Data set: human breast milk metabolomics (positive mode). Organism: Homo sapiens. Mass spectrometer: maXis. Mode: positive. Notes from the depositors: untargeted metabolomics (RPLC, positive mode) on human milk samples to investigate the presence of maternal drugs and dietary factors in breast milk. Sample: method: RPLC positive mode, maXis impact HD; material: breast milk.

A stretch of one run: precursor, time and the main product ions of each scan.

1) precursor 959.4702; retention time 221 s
>50%: m/z 286.176
15-50%: m/z 183.150, 211.145, 287.177
<15%: m/z 86.097, 171.113, 212.146, 385.241, 858.899, 859.414

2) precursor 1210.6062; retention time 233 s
>50%: m/z 286.176
15-50%: m/z 183.148, 211.144
<15%: m/z 159.114, 528.178, 868.409, 911.932, 1035.576, 1068.509, 1210.602

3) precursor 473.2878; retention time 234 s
>50%: m/z 102.092, 473.286
15-50%: m/z 103.093
<15%: m/z 101.030, 123.115, 125.056, 125.096, 199.034, 202.105, 341.714

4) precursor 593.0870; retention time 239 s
>50%: m/z 214.133, 217.135, 226.121, 244.165, 341.144, 582.359
15-50%: m/z 120.082, 129.103, 198.124, 245.130

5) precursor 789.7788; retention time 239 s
>50%: m/z 226.118, 244.168, 507.223
15-50%: m/z 86.098, 129.103, 198.123, 245.127, 582.366, 770.479, 771.479

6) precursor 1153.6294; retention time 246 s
>50%: m/z 333.068
15-50%: m/z 311.087, 334.071, 355.055
<15%: m/z 644.845, 681.084, 686.074, 697.069, 862.514, 1023.177

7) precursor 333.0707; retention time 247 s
>50%: m/z 333.069
<15%: m/z 81.071, 109.056, 133.068, 137.046, 175.068, 177.101, 187.096, 248.060, 263.009

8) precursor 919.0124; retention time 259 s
>50%: m/z 136.077, 169.136, 226.119, 280.159, 313.187, 340.161, 551.515, 578.328, 691.350, 789.296

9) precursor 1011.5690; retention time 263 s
>50%: m/z 169.097, 226.119, 268.166
15-50%: m/z 205.097, 227.105, 340.163, 410.239, 566.332, 770.417, 883.502

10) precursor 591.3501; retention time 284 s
>50%: m/z 278.190
15-50%: m/z 233.131, 279.193
<15%: m/z 91.056, 105.070, 117.071, 191.084, 218.107, 234.140

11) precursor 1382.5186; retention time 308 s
>50%: m/z 268.164, 367.234, 410.242, 1363.729, 1364.734
15-50%: m/z 169.097, 244.163, 566.334, 578.300, 737.362

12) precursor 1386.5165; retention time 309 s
>50%: m/z 226.116, 244.166, 367.234, 410.239, 465.214, 473.238, 566.327, 736.368, 1363.738, 1364.734
